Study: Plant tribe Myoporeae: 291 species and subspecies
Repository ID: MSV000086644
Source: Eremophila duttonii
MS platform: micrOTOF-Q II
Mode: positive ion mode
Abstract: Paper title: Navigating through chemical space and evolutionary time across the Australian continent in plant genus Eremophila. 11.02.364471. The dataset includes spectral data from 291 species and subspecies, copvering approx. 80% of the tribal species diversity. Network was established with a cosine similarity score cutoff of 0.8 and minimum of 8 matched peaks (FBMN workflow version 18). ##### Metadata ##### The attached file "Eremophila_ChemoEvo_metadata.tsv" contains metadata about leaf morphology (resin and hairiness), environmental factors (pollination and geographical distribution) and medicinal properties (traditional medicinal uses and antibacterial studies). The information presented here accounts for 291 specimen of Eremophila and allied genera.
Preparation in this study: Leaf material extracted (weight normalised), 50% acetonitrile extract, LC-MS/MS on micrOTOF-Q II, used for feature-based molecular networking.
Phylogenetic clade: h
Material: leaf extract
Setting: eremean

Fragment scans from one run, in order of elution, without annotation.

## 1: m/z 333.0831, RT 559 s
mz,intensity
117.0310,2
137.0584,2
145.0284,12
150.0688,3
163.0391,5
168.0051,23
169.0091,4
177.0549,26
178.0597,3
182.0223,3
183.0292,100
184.0328,8
186.0110,1
197.0443,33
198.0468,2
209.0432,2
227.0566,1
315.1288,1

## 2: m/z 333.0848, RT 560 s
mz,intensity
135.0436,1
137.0593,2
145.0288,12
146.0315,1
149.0572,1
150.0663,2
163.0388,5
168.0047,28
169.0099,3
177.0551,24
178.0565,3
182.0191,6
183.0284,100
184.0334,9
185.0300,1
197.0438,33
198.0451,4
209.0426,2

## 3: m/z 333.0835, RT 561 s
mz,intensity
117.0322,1
137.0604,2
145.0284,11
150.0688,3
163.0363,5
168.0065,25
169.0129,3
177.0552,31
178.0584,3
182.0182,4
182.0525,2
183.0287,100
184.0324,10
191.1161,2
197.0441,39
198.0473,3
209.0425,2
215.1026,2

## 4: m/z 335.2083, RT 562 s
mz,intensity
109.0986,9
117.0382,7
137.0591,15
145.0266,10
146.0270,8
159.0876,8
163.0421,10
168.0057,25
177.0595,28
177.0904,42
178.0597,12
183.0288,100
184.0321,25
197.0469,33
198.0512,15
211.1089,8
213.1313,7
231.1366,10

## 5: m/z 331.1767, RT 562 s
mz,intensity
145.0287,10
157.0665,5
163.0384,4
168.0045,15
177.0545,28
182.0246,4
183.0289,100
183.1100,4
184.0280,5
187.0733,3
197.0448,30
198.0469,4
211.1107,3
215.1059,3
227.1102,5
229.1201,9
239.1319,3
245.1158,3

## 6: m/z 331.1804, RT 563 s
mz,intensity
129.0696,6
137.0559,9
145.0304,9
157.0676,8
168.0067,24
175.0805,6
177.0535,47
183.0304,100
184.0362,7
187.0854,10
197.0428,38
197.0920,6
209.0930,10
211.1174,7
213.0908,6
227.1031,13
229.1215,35
232.1039,7

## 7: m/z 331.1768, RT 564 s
mz,intensity
69.0337,15
69.0651,10
95.0878,10
145.0211,10
157.0643,24
167.0683,15
168.0076,31
177.0554,33
183.0282,100
185.0953,9
197.0424,45
209.0966,18
211.1171,12
227.1097,16
229.1215,57
239.1053,11
245.1199,11
315.1921,16

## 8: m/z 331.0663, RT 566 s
mz,intensity
95.0824,21
109.0980,24
145.0276,28
168.0208,26
177.0921,32
183.0289,86
187.0788,24
197.0443,100
211.1168,28
215.1040,23
217.0464,49
218.0565,22
225.1041,24
229.1203,72
230.0560,28
231.0631,23
315.0444,33
316.0624,51

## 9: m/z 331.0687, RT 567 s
mz,intensity
95.0863,41
157.0650,33
167.0794,22
168.0081,32
169.0969,25
177.0580,24
183.0293,100
187.0742,30
197.0457,60
209.1085,28
213.0887,52
217.0500,44
227.1071,35
229.1208,97
230.0557,33
270.0605,29
315.0433,68
316.0590,72

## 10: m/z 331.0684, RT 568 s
mz,intensity
167.0718,30
177.0515,25
183.0265,50
185.0946,22
197.0412,90
197.0922,31
198.0963,33
201.0911,32
209.0935,21
211.1103,26
213.0905,34
227.1078,75
229.1205,100
245.1221,27
270.0493,36
299.0606,25
315.0468,90
316.0562,48

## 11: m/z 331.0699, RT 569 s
mz,intensity
181.0979,23
183.0275,31
195.0872,19
197.0438,32
197.0904,34
199.1098,19
201.0877,18
209.0978,31
211.1133,18
213.0879,30
227.1075,100
229.1198,81
239.1459,20
245.1143,28
270.0550,30
315.0523,58
315.2023,24
316.0638,32

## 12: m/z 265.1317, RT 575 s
mz,intensity
79.0548,11
81.0718,7
83.0491,100
84.0516,9
93.0674,6
103.0528,4
107.0470,7
119.0837,4
121.0673,12
125.0588,53
126.0610,4
145.0611,4
149.0599,6
167.0707,39
167.1055,12
168.0787,6

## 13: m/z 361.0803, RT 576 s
mz,intensity
69.0760,5
109.1022,7
203.0817,5
225.0900,4
243.1090,5
261.1477,5
297.1570,5
299.1617,5
304.2805,4
309.1352,5
313.1461,6
346.0681,100
347.0732,20

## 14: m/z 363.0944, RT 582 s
mz,intensity
163.0353,1
194.0222,1
197.0064,1
212.0317,8
227.0550,100
227.2123,1
228.0593,9
228.1088,3
229.0761,2
230.0853,3
231.0954,1
248.0992,3
275.1148,1
345.0683,3
346.0701,25
347.0709,11
348.0718,2
361.0897,21

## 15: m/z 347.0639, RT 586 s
mz,intensity
95.0896,7
143.0802,5
165.0898,6
197.0974,7
211.0452,5
211.1245,5
217.0687,5
229.1416,5
235.0975,6
237.1440,6
241.1317,6
257.1580,5
274.0493,6
313.1634,7
317.0494,10
329.1761,7
332.0507,100
333.0564,22

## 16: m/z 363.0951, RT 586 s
mz,intensity
197.0071,2
212.0314,10
227.0548,100
228.0584,10
229.0597,1

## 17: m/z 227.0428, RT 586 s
mz,intensity
82.0386,4
83.0115,5
85.0280,6
113.0232,12
141.0176,4
149.0381,3
151.0037,9
155.0313,4
165.0113,3
166.0248,4
169.0133,44
178.9988,10
194.0223,8
197.0081,100
198.0122,6
199.0257,3
212.0333,13
215.0101,5

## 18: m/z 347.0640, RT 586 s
mz,intensity
81.0667,5
109.0996,6
130.0803,7
165.0925,11
175.0734,6
205.0805,12
223.1342,7
231.1127,6
235.0979,9
248.1005,7
264.1002,6
265.1252,7
270.0873,7
276.0329,6
285.1821,6
332.0526,100
333.0610,24
334.0592,12

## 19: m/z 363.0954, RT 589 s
mz,intensity
194.0199,1
197.0075,2
212.0312,11
227.0553,100
228.0588,10
229.0608,1

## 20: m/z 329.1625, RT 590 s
mz,intensity
137.0651,3
165.0549,3
168.0010,3
177.0519,3
183.0772,4
187.0739,3
201.0912,4
209.0925,9
211.0697,7
227.1057,9
229.0986,4
241.0977,3
247.1151,3
251.1441,5
269.1472,5
301.0371,4
316.0594,100
317.0624,7

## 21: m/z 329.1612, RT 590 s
mz,intensity
109.1007,5
168.0035,5
183.0808,7
195.0813,7
201.0910,5
209.0928,9
209.1283,5
211.0751,5
227.1124,11
229.0880,7
237.1221,5
241.0845,4
251.1482,9
261.1053,5
269.1542,7
316.0535,100
316.1627,6
317.0633,12

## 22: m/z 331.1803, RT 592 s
mz,intensity
109.1046,7
137.0584,9
163.0719,11
168.0063,7
177.0891,14
189.0878,7
197.0961,6
213.1177,13
215.1172,9
223.1082,8
229.1203,12
231.1319,11
257.1242,9
269.1597,7
313.1793,17
316.0580,100
316.1542,7
317.0665,20

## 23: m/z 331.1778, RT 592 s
mz,intensity
137.0605,19
163.0753,18
177.0905,19
189.0886,14
191.1087,9
201.0903,12
211.1100,17
213.0902,29
213.1260,11
215.1089,17
227.1048,10
229.1202,16
231.1430,12
241.1189,13
257.1133,27
313.1807,27
316.0572,100
317.0628,21

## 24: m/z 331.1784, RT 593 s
mz,intensity
109.0985,15
137.0592,22
159.0820,18
163.0736,28
177.0897,39
191.1066,15
211.1133,24
213.0888,55
213.1204,34
215.1058,19
227.1028,24
229.1222,41
231.1377,29
257.1127,42
269.1545,19
313.1743,28
316.0563,100
317.0674,22

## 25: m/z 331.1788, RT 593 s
mz,intensity
109.0991,33
137.0600,41
163.0741,64
177.0916,94
187.0717,32
189.0905,43
211.1107,34
213.0920,72
213.1197,58
215.1058,37
227.1023,33
229.1231,65
231.1358,57
257.1152,71
269.1502,52
313.1791,81
314.1833,28
316.0585,100

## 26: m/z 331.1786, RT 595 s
mz,intensity
81.0674,37
137.0613,40
163.0726,67
175.0749,44
177.0914,82
189.0945,42
191.1061,40
201.0899,36
211.1132,64
213.0929,82
213.1229,46
215.1031,45
227.1054,45
229.1237,100
231.1453,41
257.1218,93
313.1799,80
316.0545,98

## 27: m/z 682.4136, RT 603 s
mz,intensity
175.0679,4
177.0912,6
189.0887,3
191.1055,7
205.1183,12
219.1379,4
229.1238,3
231.1330,7
241.1222,5
247.1270,3
279.1809,5
297.1858,30
298.1828,11
299.1997,4
315.1938,100
316.2000,18
317.2191,12
333.2058,7

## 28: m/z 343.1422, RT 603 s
mz,intensity
81.0661,8
95.0834,21
96.0852,7
216.0766,7
227.1090,12
231.0641,50
232.0722,12
241.0817,7
243.0660,20
244.0739,100
245.0788,18
246.0890,6
253.1180,8
257.0774,7
261.1136,8
264.0930,15
325.1387,32
327.1593,11

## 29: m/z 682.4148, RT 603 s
mz,intensity
109.1006,6
137.0570,6
177.0905,11
189.0929,4
191.1061,9
205.1219,10
229.1217,4
231.1310,9
259.1707,4
269.1501,5
279.1777,5
297.1881,29
298.1877,6
299.2078,5
315.1950,100
316.1985,16
317.2087,11
333.2183,7

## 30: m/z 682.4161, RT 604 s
mz,intensity
177.0902,6
191.1052,6
192.1141,5
205.1207,11
219.1336,9
229.1184,7
231.1371,7
241.1207,5
269.1509,12
279.1880,4
297.1819,42
298.1948,10
299.1912,9
315.1937,100
316.1992,23
317.2078,19
318.2189,5
331.1919,5

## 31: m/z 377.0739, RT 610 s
mz,intensity
227.0531,10
297.1600,11
304.0135,10
319.0518,24
329.0293,27
330.0329,12
344.0525,38
345.1059,16
347.0389,100
348.0490,31
362.0615,71
363.0573,12

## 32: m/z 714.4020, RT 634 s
mz,intensity
97.0630,5
241.1207,4
243.1383,3
255.1373,6
257.1515,6
259.1317,4
273.1469,5
285.1802,6
297.1850,18
298.1869,4
313.1813,2
315.1955,100
316.1975,20
331.1906,8
332.1886,3
349.1939,4
366.2244,5
367.2216,2

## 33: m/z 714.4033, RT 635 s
mz,intensity
97.0633,6
217.1137,4
231.1059,3
241.1246,5
255.1383,8
257.1523,9
259.1346,5
273.1508,4
285.1823,4
287.2096,4
297.1872,21
298.1867,4
315.1959,100
316.1970,23
317.2005,3
331.1913,7
349.1973,6
366.2248,8

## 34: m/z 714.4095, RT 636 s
mz,intensity
187.0857,3
241.1201,5
255.1352,5
256.1407,3
257.1618,5
258.1553,3
259.1343,4
273.1467,5
285.1825,7
287.1967,3
297.1878,18
298.1880,4
315.1947,100
316.1969,15
331.1896,9
332.1935,3
349.2008,4
366.2233,9

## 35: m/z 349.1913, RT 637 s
mz,intensity
137.0610,24
143.0825,26
157.0635,52
163.0726,26
171.0797,52
175.0747,29
177.0885,33
187.0751,35
189.0908,100
197.0972,26
203.1051,25
207.0997,25
211.1103,32
215.1108,32
216.1094,30
223.1087,26
229.1212,39
241.1203,54

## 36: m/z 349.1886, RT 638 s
mz,intensity
137.0584,25
143.0836,22
153.0528,40
157.0638,60
161.0560,27
171.0818,41
175.0737,35
189.0912,100
190.0963,21
201.0934,32
203.1075,23
211.1103,41
215.1024,31
223.1093,22
227.1086,24
229.1229,57
241.1223,31
242.1286,22

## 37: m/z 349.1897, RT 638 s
mz,intensity
137.0609,26
143.0838,30
153.0543,35
157.0632,69
163.0755,30
171.0809,45
175.0758,29
177.0899,29
185.0911,27
189.0934,100
201.0898,44
203.1044,28
211.1141,32
216.1121,29
229.1216,71
234.1205,31
241.1174,38
297.1841,25

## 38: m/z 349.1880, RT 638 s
mz,intensity
81.0697,31
109.1002,57
129.0669,28
137.0601,32
153.0560,33
157.0640,74
171.0811,58
175.0737,33
177.0895,28
183.1153,27
187.0762,36
189.0906,100
201.0902,29
203.1119,27
211.1114,53
223.1061,40
229.1196,62
241.1226,32

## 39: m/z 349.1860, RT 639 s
mz,intensity
109.1023,54
129.0711,30
137.0593,38
143.0841,54
153.0517,40
157.0647,86
163.0732,33
171.0796,63
175.0724,67
187.0752,40
189.0901,100
201.0879,38
203.1053,30
211.1130,41
215.1048,34
229.1233,59
241.1199,32
313.1825,31

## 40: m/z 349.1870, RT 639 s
mz,intensity
67.0543,26
109.1020,100
129.0685,25
137.0581,38
143.0855,34
153.0523,33
157.0644,49
171.0785,52
175.0756,32
187.0730,31
189.0891,87
201.0897,40
207.1060,26
211.1104,51
215.1076,24
223.1086,22
229.1205,52
241.1182,28

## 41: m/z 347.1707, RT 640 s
mz,intensity
67.0545,20
107.0865,11
109.1012,100
137.0591,14
153.0535,18
157.0649,31
163.0735,12
171.0794,24
175.0741,27
177.0912,12
187.0754,21
189.0904,45
193.0877,19
201.0902,16
211.1073,25
215.1012,14
229.1214,30
241.1213,13

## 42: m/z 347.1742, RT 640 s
mz,intensity
67.0540,12
81.0693,16
109.1014,100
137.0588,12
153.0539,14
157.0653,14
163.0733,10
171.0796,16
175.0744,25
187.0755,11
189.0916,32
193.0858,14
203.1137,10
211.1102,11
215.1053,14
223.1086,15
229.1263,19
241.1198,11

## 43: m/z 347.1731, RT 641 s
mz,intensity
67.0526,23
81.0681,14
95.0852,9
109.1008,100
110.1025,9
121.0989,11
157.0643,13
171.0790,14
173.0578,10
175.0754,13
183.1147,9
187.0760,10
189.0916,25
193.0854,14
201.0896,10
223.1098,9
229.1197,17
241.1189,10

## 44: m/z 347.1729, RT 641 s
mz,intensity
67.0535,15
109.1010,100
121.1002,8
137.0572,8
145.0663,6
157.0641,12
161.0572,6
171.0780,12
175.0747,12
187.0760,8
189.0910,13
193.0859,15
197.0969,6
201.0918,7
203.0709,8
211.1099,9
229.1218,10
241.1232,7

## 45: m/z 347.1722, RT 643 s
mz,intensity
67.0544,14
109.1007,100
110.1038,15
157.0677,9
171.0764,10
175.0802,7
187.0698,9
189.0930,14
193.0847,11
199.0733,6
211.1087,6
217.0790,6
227.1104,7
229.0883,6
229.1208,9
241.1250,7
245.1143,6
301.1731,6

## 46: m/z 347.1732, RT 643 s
mz,intensity
67.0534,22
109.1007,100
110.1048,13
121.1000,8
157.0675,12
171.0817,15
173.0565,8
175.0743,16
189.0910,17
193.0856,18
201.0892,10
203.0957,8
211.1128,12
213.0907,8
215.1051,11
229.1221,16
245.0784,9
329.1731,11

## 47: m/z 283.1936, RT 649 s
mz,intensity
83.0485,100
84.0518,17
155.0801,5
167.0649,7
171.0787,6
171.1100,7
173.0988,5
183.1165,8
195.1144,6
209.1279,13
236.1483,5
239.1714,7
265.1969,8

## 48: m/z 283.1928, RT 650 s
mz,intensity
83.0479,100
84.0527,11
125.0587,5
143.0876,6
144.0880,6
145.1001,9
157.0987,7
169.0956,7
183.0629,6
183.1197,9
185.0934,7
195.1113,6
209.1351,12
210.1453,9
223.1519,14
236.1544,7
239.1782,6
265.1947,14

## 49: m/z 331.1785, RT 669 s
mz,intensity
69.0327,15
109.1003,50
125.0905,11
137.0589,10
157.0623,24
175.0773,12
187.0760,17
189.0886,15
199.1102,9
201.0912,15
211.1075,33
229.1219,100
230.1270,17
241.1332,9
265.1590,10
267.1740,11
295.1677,10
313.1798,11

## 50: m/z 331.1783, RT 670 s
mz,intensity
69.0336,15
109.1024,23
125.0963,9
129.0715,9
137.0602,16
157.0653,22
171.0796,8
175.0747,15
183.1128,10
187.0749,11
189.0969,19
211.1119,34
212.1155,14
217.1252,7
227.1080,14
229.1219,100
230.1236,22
295.1671,9

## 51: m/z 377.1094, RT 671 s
mz,intensity
91.0491,5
177.0763,5
194.0176,5
197.0139,5
212.0349,19
227.0545,100
228.0575,18
228.0981,10

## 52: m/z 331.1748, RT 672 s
mz,intensity
69.0350,13
109.1019,30
125.0952,12
137.0621,12
157.0632,31
175.0730,12
183.1184,11
187.0742,15
189.0898,15
201.0930,13
211.1128,37
217.1242,14
229.1207,100
230.1228,23
239.1093,12
265.1541,18
295.1726,13
313.1716,9

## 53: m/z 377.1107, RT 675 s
mz,intensity
177.0519,2
197.0089,4
212.0325,12
227.0553,100
228.0595,11

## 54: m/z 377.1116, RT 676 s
mz,intensity
145.0422,1
177.0532,2
197.0059,3
212.0315,12
226.8693,1
227.0546,100
228.0592,11
230.0430,2

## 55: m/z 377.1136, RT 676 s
mz,intensity
167.0270,1
177.0541,3
189.0941,1
194.0218,2
197.0105,2
212.0319,11
213.0356,2
213.0679,1
227.0544,100
228.0599,13
229.0609,1
230.0675,1
231.0443,1

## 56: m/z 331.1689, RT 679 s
mz,intensity
109.1021,52
183.0755,12
187.0769,15
188.0853,20
197.0978,24
201.0903,20
203.1049,39
211.1091,25
213.0925,20
214.0954,15
215.1053,37
216.1170,17
227.1041,13
229.1193,100
230.1216,21
231.1012,18
239.1033,37
257.1192,17

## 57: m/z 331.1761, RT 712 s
mz,intensity
69.0686,22
109.1016,53
137.0609,24
139.1137,35
157.0633,22
187.0760,30
189.0922,23
201.0922,32
215.1057,24
229.1229,51
235.1014,21
239.1070,100
240.1152,24
241.1224,30
253.1267,22
265.1612,24
295.1705,73
313.1805,58

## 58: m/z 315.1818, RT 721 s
mz,intensity
81.0694,7
109.0998,10
137.0601,8
143.0832,8
145.0654,12
157.0636,11
163.0732,10
171.0837,9
183.0838,7
189.0914,12
201.0896,10
215.1040,13
227.1062,7
241.1189,15
243.1332,8
297.1789,7
300.0625,100
301.0662,13

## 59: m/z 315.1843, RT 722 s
mz,intensity
81.0700,6
95.0858,6
109.0998,6
137.0607,6
145.0655,5
163.0771,11
175.0759,7
189.0890,11
197.0953,8
201.0908,9
215.1099,10
223.1092,12
229.1197,5
237.1234,6
241.1249,9
243.1366,8
300.0625,100
301.0691,12

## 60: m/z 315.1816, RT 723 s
mz,intensity
109.1017,6
137.0591,6
145.0661,7
157.0621,5
163.0730,7
175.0759,6
189.0895,12
197.0958,6
201.0924,7
215.1036,11
223.1100,8
227.1102,6
229.1214,6
241.1218,11
243.1358,8
297.1833,5
300.0630,100
301.0688,15
